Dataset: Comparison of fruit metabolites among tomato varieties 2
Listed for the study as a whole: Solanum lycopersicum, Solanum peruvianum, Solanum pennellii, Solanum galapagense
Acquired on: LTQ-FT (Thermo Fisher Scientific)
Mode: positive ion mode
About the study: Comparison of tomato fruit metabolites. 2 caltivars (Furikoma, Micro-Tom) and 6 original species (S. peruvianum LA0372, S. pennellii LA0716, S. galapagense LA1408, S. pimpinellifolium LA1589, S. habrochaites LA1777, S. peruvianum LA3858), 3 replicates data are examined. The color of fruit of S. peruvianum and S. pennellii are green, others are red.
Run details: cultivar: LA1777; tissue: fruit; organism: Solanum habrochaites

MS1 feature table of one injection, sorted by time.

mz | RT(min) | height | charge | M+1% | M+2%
376.041 | 21.31 | 2.2e5 | - | - | -
378.037 | 21.34 | 3.3e5 | 1 | 5 | -
810.429 | 21.34 | 1.4e5 | 2 | 67 | -
142.098 | 21.34 | 7.5e4 | - | - | -
589.251 | 21.36 | 7.4e4 | - | - | -
505.135 | 21.39 | 4.1e5 | 1 | 24 | -
575.271 | 21.48 | 1.1e5 | 1 | 24 | -
378.035 | 21.51 | 3.6e5 | - | - | -
235.181 | 21.51 | 3.5e5 | 1 | 15 | -
551.104 | 21.54 | 2.0e5 | 1 | 24 | -
371.206 | 21.63 | 4.8e5 | 1 | 19 | -
823.325 | 21.63 | 2.7e5 | 1 | 41 | -
661.272 | 21.63 | 7.4e4 | - | - | -
431.228 | 21.70 | 9.3e4 | 1 | 19 | -
507.150 | 21.73 | 3.7e5 | 1 | 25 | -
683.220 | 21.76 | 9.8e4 | - | - | -
269.175 | 21.79 | 6.8e4 | - | - | -
429.212 | 21.83 | 5.4e5 | 1 | 17 | -
267.159 | 21.83 | 3.6e5 | 1 | 14 | -
446.239 | 21.83 | 1.3e5 | 1 | 22 | -
429.207 | 21.83 | 7.4e4 | 1 | 26 | -
235.181 | 21.86 | 3.4e5 | 1 | 16 | -
142.098 | 21.86 | 6.7e4 | - | - | -
235.181 | 21.99 | 3.6e5 | 1 | 14 | -
499.218 | 22.02 | 4.0e5 | 1 | 21 | -
678.299 | 22.02 | 1.0e5 | - | - | -
481.208 | 22.02 | 9.7e4 | - | - | -
1092.563 | 22.05 | 5.7e5 | 1 | 58 | 18
546.784 | 22.05 | 4.6e5 | 2 | 54 | -
636.412 | 22.05 | 4.3e5 | 1 | 32 | -
378.035 | 22.05 | 3.9e5 | - | - | -
555.297 | 22.05 | 1.1e5 | 2 | 52 | -
380.034 | 22.05 | 1.0e5 | - | - | -
142.098 | 22.05 | 7.2e4 | - | - | -
811.420 | 22.14 | 7.0e4 | - | - | -
609.270 | 22.14 | 6.8e4 | - | - | -
235.181 | 22.17 | 3.5e5 | - | - | -
1034.557 | 22.26 | 9.2e5 | 1 | 57 | 17
517.781 | 22.26 | 6.9e5 | 2 | 51 | -
578.406 | 22.26 | 6.4e5 | 1 | 33 | 3
499.218 | 22.26 | 2.3e5 | 1 | 18 | -
526.295 | 22.26 | 1.8e5 | 2 | 49 | -
661.273 | 22.26 | 1.2e5 | 1 | 33 | -
517.773 | 22.26 | 9.8e4 | 2 | 51 | -
457.156 | 22.26 | 9.1e4 | 1 | 21 | -
578.396 | 22.26 | 8.8e4 | 1 | 32 | -
380.034 | 22.26 | 8.1e4 | 1 | 22 | -
479.119 | 22.29 | 7.3e4 | - | - | -
235.181 | 22.38 | 3.3e5 | 1 | 15 | -
517.135 | 22.38 | 9.2e4 | - | - | -
388.160 | 22.38 | 6.8e4 | - | - | -
429.212 | 22.41 | 8.1e4 | - | - | -
499.181 | 22.44 | 1.3e5 | - | - | -
378.035 | 22.47 | 3.8e5 | - | - | -
499.218 | 22.51 | 1.0e5 | 1 | 27 | -
481.228 | 22.54 | 1.3e5 | 1 | 21 | -
330.134 | 22.56 | 1.9e5 | - | - | -
235.181 | 22.59 | 3.8e5 | - | - | -
410.145 | 22.62 | 1.8e6 | 1 | 7 | 1
378.035 | 22.62 | 4.0e5 | - | - | -
411.149 | 22.62 | 3.6e5 | 1 | 5 | -
410.140 | 22.62 | 2.6e5 | 1 | 19 | 6
575.271 | 22.62 | 2.1e5 | 1 | 26 | -
413.218 | 22.62 | 1.8e5 | - | - | -
819.285 | 22.62 | 1.4e5 | - | - | -
427.172 | 22.62 | 1.2e5 | - | - | -
1192.272 | 22.65 | 1.3e5 | 2 | 95 | -
1192.031 | 22.68 | 2.1e5 | - | - | -
1089.745 | 22.71 | 2.8e6 | 2 | 82 | -
1089.249 | 22.71 | 7.5e5 | - | - | -
410.149 | 22.71 | 2.0e5 | - | - | -
142.098 | 22.71 | 1.3e5 | - | - | -
1089.496 | 22.74 | 1.9e6 | 2 | 158 | -
1089.960 | 22.74 | 3.7e5 | - | - | -
1452.676 | 22.74 | 2.7e5 | 1 | 45 | -
1453.011 | 22.74 | 2.5e5 | - | - | -
609.289 | 22.74 | 2.4e5 | 1 | 26 | -
1453.345 | 22.74 | 1.7e5 | - | - | -
1090.460 | 22.74 | 1.1e5 | - | - | -
1089.925 | 22.74 | 1.0e5 | - | - | -
1090.029 | 22.74 | 9.0e4 | - | - | -
1089.705 | 22.77 | 2.0e5 | 2 | 96 | -
142.098 | 22.80 | 7.9e4 | - | - | -
376.038 | 22.86 | 4.0e5 | - | - | -
1103.992 | 22.89 | 2.7e5 | 2 | 70 | -
1103.742 | 22.89 | 2.2e5 | 2 | 116 | -
1103.491 | 22.89 | 8.4e4 | - | - | -
505.134 | 22.98 | 7.1e4 | - | - | -
415.160 | 22.98 | 7.1e4 | - | - | -
398.217 | 23.05 | 1.4e5 | - | - | -
235.181 | 23.12 | 3.7e5 | 1 | 15 | -
1160.532 | 23.12 | 2.0e5 | 2 | 71 | -
1160.281 | 23.12 | 1.4e5 | 2 | 137 | -
825.428 | 23.32 | 2.4e5 | - | - | -
413.217 | 23.32 | 2.3e5 | 1 | 20 | -
430.244 | 23.32 | 1.9e5 | - | - | -
395.207 | 23.32 | 9.1e4 | - | - | -
499.218 | 23.38 | 6.7e5 | 1 | 24 | 1
661.271 | 23.38 | 2.1e5 | 1 | 33 | -
678.298 | 23.38 | 1.8e5 | 1 | 30 | -
481.207 | 23.38 | 1.6e5 | 1 | 19 | -
499.210 | 23.38 | 9.5e4 | 1 | 21 | 7
377.042 | 23.38 | 6.9e4 | - | - | -
142.098 | 23.42 | 8.0e4 | - | - | -
521.166 | 23.45 | 1.7e5 | 1 | 25 | -
380.032 | 23.56 | 1.2e5 | - | - | -
577.264 | 23.69 | 8.7e4 | - | - | -
501.233 | 23.73 | 1.0e5 | - | - | -
376.039 | 23.87 | 3.4e5 | - | - | -
290.175 | 23.90 | 5.3e5 | 1 | 16 | -
411.201 | 23.90 | 3.3e5 | 1 | 21 | -
428.228 | 23.90 | 2.7e5 | 1 | 22 | -
573.254 | 23.90 | 1.1e5 | - | - | -
235.180 | 24.07 | 3.5e5 | - | - | -
447.128 | 24.14 | 9.4e4 | - | - | -
235.180 | 24.35 | 3.6e5 | - | - | -
380.032 | 24.35 | 1.3e5 | - | - | -
449.143 | 24.45 | 1.2e5 | 1 | 28 | -
449.144 | 24.52 | 1.5e5 | 1 | 22 | -
380.032 | 24.62 | 1.2e5 | 1 | 17 | -
395.134 | 24.69 | 1.0e5 | - | - | -
413.216 | 24.79 | 7.0e4 | 1 | 35 | -
499.217 | 24.93 | 1.5e5 | - | - | -
509.259 | 24.93 | 1.1e5 | 1 | 20 | -
224.186 | 25.03 | 1.6e5 | 1 | 12 | -
207.159 | 25.03 | 9.1e4 | - | - | -
413.217 | 25.24 | 8.0e4 | 1 | 18 | -
235.180 | 25.31 | 3.7e5 | 1 | 15 | -
609.270 | 25.31 | 8.2e4 | - | - | -
380.032 | 25.34 | 1.2e5 | - | - | -
142.097 | 25.34 | 7.2e4 | - | - | -
274.180 | 25.37 | 1.1e5 | - | - | -
436.233 | 25.37 | 9.2e4 | - | - | -
314.139 | 25.57 | 8.2e4 | - | - | -
499.217 | 25.87 | 9.1e4 | 1 | 23 | -
413.217 | 25.93 | 9.6e4 | 1 | 19 | -
142.097 | 25.97 | 6.6e4 | - | - | -
314.138 | 26.19 | 6.7e5 | 1 | 18 | -
627.269 | 26.19 | 1.8e5 | 1 | 33 | -
235.180 | 26.24 | 4.0e5 | - | - | -
142.097 | 26.30 | 6.6e4 | - | - | -
235.181 | 26.36 | 3.6e5 | 1 | 17 | -
499.217 | 26.57 | 1.5e5 | - | - | -
235.181 | 26.61 | 3.5e5 | 1 | 14 | -
380.032 | 26.81 | 1.4e5 | - | - | -
414.336 | 26.94 | 8.2e4 | - | - | -
377.041 | 26.94 | 7.1e4 | - | - | -
235.180 | 26.97 | 4.1e5 | - | - | -
379.038 | 26.97 | 7.5e4 | - | - | -
235.180 | 27.21 | 4.1e5 | 1 | 15 | -
142.097 | 27.45 | 6.8e4 | - | - | -
235.180 | 27.56 | 4.0e5 | 1 | 16 | -
379.039 | 27.70 | 7.4e4 | - | - | -
235.180 | 27.84 | 4.6e5 | - | - | -
380.032 | 27.84 | 1.6e5 | - | - | -
377.041 | 27.84 | 8.3e4 | - | - | -
235.180 | 28.18 | 4.7e5 | 1 | 13 | -
235.181 | 28.50 | 4.1e5 | - | - | -
235.180 | 28.60 | 4.1e5 | 1 | 17 | -
380.032 | 28.60 | 1.5e5 | - | - | -
379.038 | 28.71 | 7.7e4 | 1 | 10 | -
235.180 | 28.74 | 4.3e5 | - | - | -
377.041 | 28.92 | 7.9e4 | - | - | -
380.032 | 29.02 | 1.5e5 | 1 | 16 | -
235.181 | 29.06 | 4.5e5 | 1 | 13 | -
235.180 | 29.13 | 4.7e5 | 1 | 13 | -
235.180 | 29.30 | 4.8e5 | - | - | -
377.043 | 29.55 | 7.0e4 | - | - | -
376.039 | 29.65 | 5.0e5 | - | - | -
235.180 | 29.65 | 4.6e5 | 1 | 15 | -
380.032 | 29.69 | 1.6e5 | 1 | 16 | -
235.181 | 29.93 | 4.5e5 | 1 | 15 | -
379.039 | 29.93 | 7.9e4 | - | - | -
235.180 | 30.25 | 4.6e5 | - | - | -
235.180 | 30.35 | 4.2e5 | - | - | -
316.284 | 30.38 | 7.8e5 | 1 | 17 | -
235.180 | 30.44 | 4.4e5 | 1 | 16 | -
380.032 | 30.56 | 1.6e5 | - | - | -
235.180 | 30.66 | 4.9e5 | - | - | -
379.038 | 30.70 | 8.6e4 | 1 | 9 | -
376.038 | 30.86 | 5.7e5 | - | - | -
235.180 | 30.86 | 5.0e5 | 1 | 15 | -
235.181 | 30.99 | 4.7e5 | - | - | -
377.041 | 31.03 | 8.4e4 | 1 | 12 | 84
268.263 | 31.12 | 5.6e5 | 1 | 19 | -
269.267 | 31.12 | 9.1e4 | - | - | -
810.417 | 31.24 | 2.9e5 | - | - | -
236.184 | 31.24 | 6.8e4 | - | - | -
235.180 | 31.40 | 4.9e5 | - | - | -
380.032 | 31.40 | 1.7e5 | - | - | -
379.038 | 31.40 | 8.0e4 | 1 | 9 | -
377.041 | 31.47 | 8.4e4 | - | - | -
318.300 | 31.49 | 7.5e5 | 1 | 16 | -
376.039 | 31.58 | 5.2e5 | 1 | 15 | -
379.039 | 31.58 | 7.9e4 | - | - | -
235.181 | 31.65 | 4.5e5 | - | - | -
236.184 | 31.82 | 7.2e4 | 1 | 10 | -
235.181 | 31.89 | 4.9e5 | 1 | 14 | 1
378.035 | 31.93 | 5.3e5 | 1 | 16 | -
810.918 | 31.93 | 2.4e5 | - | - | -
376.039 | 31.96 | 5.3e5 | - | - | -
274.180 | 32.10 | 7.3e4 | - | - | -
235.181 | 32.24 | 4.8e5 | - | - | -
377.041 | 32.24 | 8.1e4 | - | - | -
379.038 | 32.48 | 7.8e4 | 1 | 11 | -
235.180 | 32.52 | 5.1e5 | 1 | 14 | -
376.039 | 32.59 | 5.2e5 | 1 | 16 | 7
377.041 | 32.86 | 8.2e4 | - | - | -
379.039 | 32.86 | 7.8e4 | 1 | 8 | -
233.154 | 32.92 | 7.1e4 | - | - | -
228.196 | 32.92 | 6.8e4 | - | - | -
228.196 | 33.01 | 7.4e4 | - | - | -
235.180 | 33.04 | 5.1e5 | 1 | 14 | -
376.039 | 33.20 | 4.8e5 | - | - | -
379.037 | 33.30 | 7.5e4 | - | - | -
376.039 | 33.34 | 5.3e5 | 1 | 15 | -
376.039 | 33.48 | 5.2e5 | - | - | -
376.039 | 33.61 | 5.0e5 | - | - | -
249.206 | 33.65 | 6.9e4 | 1 | 17 | -
266.233 | 33.71 | 1.2e5 | 1 | 13 | -
249.206 | 33.78 | 1.2e5 | - | - | -
235.180 | 33.95 | 5.2e5 | - | - | -
377.042 | 33.95 | 8.1e4 | - | - | -
379.039 | 33.95 | 8.0e4 | - | - | -
249.206 | 33.98 | 1.9e5 | 1 | 25 | -
266.233 | 34.01 | 3.9e5 | - | - | -
387.180 | 34.10 | 2.3e5 | 1 | 20 | -
404.207 | 34.10 | 8.9e4 | - | - | -
790.381 | 34.10 | 8.4e4 | 1 | 36 | -
762.212 | 34.10 | 7.2e4 | 1 | 32 | 77
249.206 | 34.13 | 4.3e5 | 1 | 12 | -
266.233 | 34.16 | 5.0e5 | 1 | 1 | -
271.188 | 34.16 | 8.7e4 | - | - | -
296.295 | 34.30 | 3.1e5 | 1 | 18 | -
253.085 | 34.30 | 1.3e5 | - | - | -
379.038 | 34.30 | 8.4e4 | - | - | -
376.038 | 34.33 | 5.4e5 | - | - | -
266.233 | 34.35 | 1.5e5 | - | - | -
253.085 | 34.46 | 4.7e6 | 1 | 17 | 1
505.164 | 34.46 | 6.8e5 | 1 | 32 | 5
861.359 | 34.52 | 6.8e4 | 1 | 50 | -
253.086 | 34.61 | 1.2e6 | - | - | -
377.042 | 34.63 | 7.4e4 | - | - | -
266.233 | 34.72 | 7.1e4 | - | - | -
376.038 | 34.75 | 5.6e5 | - | - | -
235.180 | 34.75 | 5.3e5 | 1 | 14 | -
379.039 | 34.75 | 8.4e4 | - | - | -
811.419 | 34.78 | 1.1e5 | 1 | 11 | -
376.039 | 34.84 | 5.2e5 | - | - | -
377.042 | 34.94 | 8.4e4 | - | - | -
235.181 | 34.97 | 5.3e5 | 1 | 14 | 1
376.038 | 35.06 | 5.5e5 | - | - | -
236.184 | 35.20 | 8.1e4 | - | - | -
377.042 | 35.26 | 8.4e4 | - | - | -
235.181 | 35.33 | 5.6e5 | - | - | -
378.036 | 35.36 | 5.2e5 | - | - | -
236.185 | 35.42 | 7.0e4 | - | - | -
379.039 | 35.62 | 8.1e4 | - | - | -
236.184 | 35.62 | 7.5e4 | - | - | -
378.035 | 35.79 | 5.5e5 | - | - | -
235.181 | 35.82 | 5.4e5 | - | - | -
378.036 | 35.86 | 5.2e5 | - | - | -
377.042 | 35.96 | 8.4e4 | - | - | -
378.035 | 36.06 | 5.7e5 | - | - | -
377.042 | 36.12 | 7.9e4 | - | - | -
235.181 | 36.25 | 5.7e5 | - | - | -
327.009 | 36.28 | 1.2e5 | - | - | -
329.005 | 36.28 | 1.1e5 | 1 | 11 | 25
235.181 | 36.31 | 5.5e5 | - | - | -
378.036 | 36.36 | 5.3e5 | - | - | -
235.181 | 36.62 | 5.6e5 | 1 | 2 | -
236.184 | 36.62 | 8.6e4 | - | - | -
378.035 | 36.75 | 5.5e5 | - | - | -
780.556 | 36.88 | 8.6e4 | - | - | -
235.181 | 36.91 | 5.5e5 | - | - | -
378.035 | 37.04 | 5.7e5 | - | - | -
235.181 | 37.11 | 5.6e5 | - | - | -
377.042 | 37.11 | 8.9e4 | - | - | -
478.294 | 37.14 | 1.4e5 | 1 | 22 | -
379.040 | 37.17 | 7.5e4 | - | - | -
235.181 | 37.53 | 5.4e5 | 1 | 15 | -
377.042 | 37.56 | 8.9e4 | - | - | -
235.181 | 37.60 | 5.7e5 | 1 | 14 | -
235.181 | 37.82 | 6.0e5 | 1 | 13 | -
478.294 | 37.82 | 1.0e5 | 1 | 22 | -
790.246 | 38.01 | 9.3e4 | 1 | 37 | 96
415.212 | 38.04 | 3.8e5 | 1 | 20 | -
432.239 | 38.04 | 1.5e5 | 1 | 20 | -
1023.490 | 38.04 | 1.0e5 | 1 | 57 | 18
846.447 | 38.04 | 9.5e4 | 1 | 45 | 10
784.578 | 38.43 | 6.7e4 | 1 | 20 | -
236.184 | 38.50 | 7.2e4 | - | - | -
235.181 | 38.60 | 5.7e5 | 1 | 15 | -
782.570 | 38.63 | 6.0e5 | 1 | 46 | 2
236.185 | 38.76 | 6.7e4 | - | - | -
520.341 | 38.81 | 3.5e5 | 1 | 21 | -
235.181 | 38.84 | 5.8e5 | - | - | -
378.035 | 39.00 | 5.9e5 | - | - | -
540.613 | 39.03 | 1.1e5 | 1 | 12 | -
235.181 | 39.10 | 6.2e5 | 1 | 14 | -
379.039 | 39.30 | 8.5e4 | - | - | -
235.181 | 39.37 | 5.8e5 | - | - | -
540.948 | 39.44 | 9.6e4 | - | - | -
235.181 | 39.50 | 6.0e5 | 1 | 12 | -
379.040 | 39.54 | 7.6e4 | - | - | -
520.341 | 39.66 | 2.7e5 | 1 | 24 | -
235.181 | 39.80 | 6.1e5 | - | - | -
236.184 | 39.92 | 7.9e4 | - | - | -
454.294 | 39.95 | 2.8e5 | 1 | 23 | -
235.181 | 40.03 | 6.1e5 | 1 | 14 | -
377.042 | 40.15 | 9.4e4 | - | - | -
236.184 | 40.42 | 8.2e4 | - | - | -
377.042 | 40.45 | 8.8e4 | - | - | -
235.181 | 40.50 | 6.3e5 | - | - | -
297.243 | 40.75 | 7.5e4 | - | - | -
235.181 | 40.78 | 5.8e5 | - | - | -
339.346 | 40.88 | 9.8e4 | - | - | -
236.184 | 40.96 | 8.3e4 | - | - | -
235.179 | 40.99 | 6.8e4 | - | - | -
379.039 | 41.18 | 8.7e4 | - | - | -
317.197 | 41.21 | 1.5e5 | 1 | 14 | -
696.384 | 41.21 | 9.1e4 | 1 | 31 | -
338.342 | 41.26 | 5.5e5 | - | - | -
235.181 | 41.32 | 5.6e5 | - | - | -
339.346 | 41.34 | 1.3e5 | - | - | -
338.339 | 41.34 | 9.5e4 | - | - | -
235.181 | 41.37 | 6.2e5 | 1 | 12 | -
235.181 | 41.57 | 6.2e5 | 1 | 12 | -
339.347 | 41.66 | 9.7e4 | 1 | 14 | -
235.181 | 41.72 | 6.5e5 | 1 | 13 | -
377.042 | 41.90 | 9.4e4 | - | - | -
235.181 | 42.05 | 5.8e5 | 1 | 14 | -
380.034 | 42.10 | 1.4e5 | - | - | -
235.181 | 42.16 | 6.5e5 | 1 | 14 | -
295.227 | 42.19 | 7.8e4 | 1 | 27 | -
235.181 | 42.25 | 6.5e5 | - | - | -
876.611 | 42.25 | 1.0e5 | - | - | -
338.343 | 42.62 | 8.0e4 | - | - | -
235.181 | 42.65 | 6.4e5 | - | - | -
380.034 | 42.76 | 1.5e5 | - | - | -
317.197 | 42.76 | 9.4e4 | 1 | 19 | -
236.185 | 42.76 | 7.1e4 | - | - | -
380.033 | 42.87 | 1.9e5 | 1 | 14 | -
377.043 | 42.93 | 1.3e5 | - | - | -
758.589 | 42.93 | 1.1e5 | 1 | 43 | -
236.184 | 42.93 | 1.1e5 | - | - | -
610.289 | 42.95 | 2.6e5 | - | - | -
496.342 | 42.98 | 4.7e5 | 1 | 17 | -
276.197 | 42.98 | 3.4e5 | 1 | 15 | -
380.034 | 42.98 | 2.1e5 | 1 | 13 | -
780.559 | 42.98 | 1.1e5 | 1 | 41 | -
235.170 | 43.00 | 8.9e4 | 1 | 18 | -
235.181 | 43.34 | 6.4e5 | - | - | -
236.184 | 43.43 | 8.8e4 | - | - | -
937.596 | 43.46 | 1.6e5 | - | - | -
776.545 | 43.46 | 8.7e4 | - | - | -
954.624 | 43.49 | 7.8e4 | 1 | 49 | -
613.486 | 43.55 | 2.1e5 | 1 | 36 | 7
775.541 | 43.55 | 2.0e5 | - | - | -
938.600 | 43.55 | 7.3e4 | 1 | 34 | -
295.227 | 43.64 | 1.0e5 | - | - | -
236.184 | 43.85 | 9.1e4 | - | - | -
380.033 | 43.87 | 2.1e5 | - | - | -
613.491 | 43.96 | 1.1e5 | - | - | -
758.589 | 43.96 | 1.0e5 | - | - | -
377.043 | 43.98 | 1.3e5 | - | - | -
780.562 | 43.98 | 9.6e4 | 1 | 45 | -
786.611 | 43.98 | 8.7e4 | 1 | 48 | -
758.573 | 44.01 | 2.4e6 | 1 | 47 | 4
235.181 | 44.04 | 8.4e5 | 1 | 11 | -
379.040 | 44.04 | 1.0e5 | - | - | -
235.181 | 44.13 | 7.5e5 | - | - | -
235.181 | 44.63 | 6.4e5 | 1 | 15 | -
235.181 | 45.11 | 6.3e5 | 1 | 16 | -
236.184 | 45.11 | 1.0e5 | - | - | -
856.545 | 45.31 | 6.7e4 | 1 | 47 | -
235.181 | 45.65 | 7.2e5 | 1 | 1 | -
236.184 | 45.71 | 9.2e4 | 1 | 10 | -
400.322 | 45.74 | 3.4e5 | 1 | 23 | 4
236.184 | 45.77 | 9.5e4 | 1 | 10 | -
377.042 | 45.83 | 9.5e4 | - | - | -
379.040 | 46.03 | 7.4e4 | 1 | 12 | -
380.034 | 46.21 | 1.6e5 | 1 | 18 | 11
235.181 | 46.24 | 7.2e5 | 1 | 14 | -
235.181 | 46.32 | 6.7e5 | - | - | -
716.526 | 46.67 | 3.5e5 | - | - | -
380.034 | 46.67 | 1.7e5 | - | - | -
235.181 | 46.73 | 7.0e5 | 1 | 1 | -
236.184 | 46.75 | 9.0e4 | - | - | -
717.530 | 46.80 | 1.4e5 | - | - | -
235.181 | 46.83 | 6.4e5 | - | - | -
236.184 | 47.01 | 9.5e4 | - | - | -
426.338 | 47.09 | 1.5e5 | - | - | -
236.184 | 47.38 | 1.0e5 | - | - | -
235.181 | 47.40 | 7.2e5 | 1 | 1 | -
235.181 | 47.46 | 6.3e5 | - | - | -
740.526 | 47.61 | 5.9e5 | 1 | 39 | -
380.034 | 47.69 | 1.6e5 | - | - | -
379.040 | 47.98 | 9.5e4 | - | - | -
235.181 | 48.00 | 7.2e5 | 1 | 11 | -
